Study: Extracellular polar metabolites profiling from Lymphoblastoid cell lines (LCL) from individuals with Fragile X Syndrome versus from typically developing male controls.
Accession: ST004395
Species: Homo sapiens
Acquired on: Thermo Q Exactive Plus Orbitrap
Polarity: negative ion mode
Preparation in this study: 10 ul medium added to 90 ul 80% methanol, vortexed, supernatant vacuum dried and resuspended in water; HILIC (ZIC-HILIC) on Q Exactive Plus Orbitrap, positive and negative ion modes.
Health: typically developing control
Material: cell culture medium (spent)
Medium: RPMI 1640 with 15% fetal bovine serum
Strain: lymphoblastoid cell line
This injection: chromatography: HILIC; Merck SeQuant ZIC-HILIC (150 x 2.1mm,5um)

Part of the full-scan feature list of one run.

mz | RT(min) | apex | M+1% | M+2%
239.016 | 9.42 | 1.1e7 | 6 | 9
120.011 | 9.42 | 1.5e6 | 4 | 4
203.942 | 9.42 | 7.3e5 | - | -
250.946 | 9.42 | 5.6e5 | 6 | 43
260.998 | 9.42 | 6.3e5 | - | -
94.979 | 9.44 | 5.3e6 | - | -
96.968 | 9.46 | 2.2e6 | - | -
78.958 | 9.49 | 2.9e6 | - | -
91.029 | 9.51 | 5.2e5 | - | -
145.051 | 9.54 | 8.7e5 | - | -
93.033 | 9.54 | 5.9e5 | - | -
115.002 | 9.54 | 4.7e5 | - | -
92.024 | 9.54 | 4.6e5 | - | -
292.924 | 9.61 | 1.2e6 | - | -
216.928 | 9.61 | 6.2e5 | - | -
118.040 | 9.61 | 4.9e5 | - | -
78.958 | 9.63 | 2.5e7 | - | -
194.946 | 9.63 | 1.4e7 | - | -
176.935 | 9.63 | 1.3e7 | - | -
414.846 | 9.63 | 2.0e6 | 5 | 2
158.924 | 9.63 | 1.1e6 | - | -
512.823 | 9.63 | 7.3e5 | 9 | 5
96.968 | 9.66 | 4.5e7 | - | -
130.086 | 9.68 | 1.6e6 | - | -
146.045 | 9.68 | 6.8e5 | - | -
133.013 | 9.71 | 1.4e7 | 5 | 1
107.035 | 9.71 | 2.3e6 | - | -
115.002 | 9.71 | 1.7e6 | 5 | -
93.033 | 9.71 | 6.4e5 | - | -
91.029 | 9.71 | 5.1e5 | - | -
200.986 | 9.73 | 5.3e5 | 8 | -
314.906 | 9.75 | 6.6e5 | - | -
261.007 | 9.78 | 8.8e5 | 10 | 1
179.055 | 9.80 | 2.1e7 | 7 | 1
78.958 | 9.80 | 1.2e7 | - | -
106.040 | 9.82 | 2.1e6 | - | -
161.045 | 9.82 | 1.7e6 | 8 | -
194.900 | 9.85 | 7.8e5 | - | -
325.184 | 9.85 | 5.2e5 | 20 | -
196.894 | 9.87 | 1.3e7 | - | -
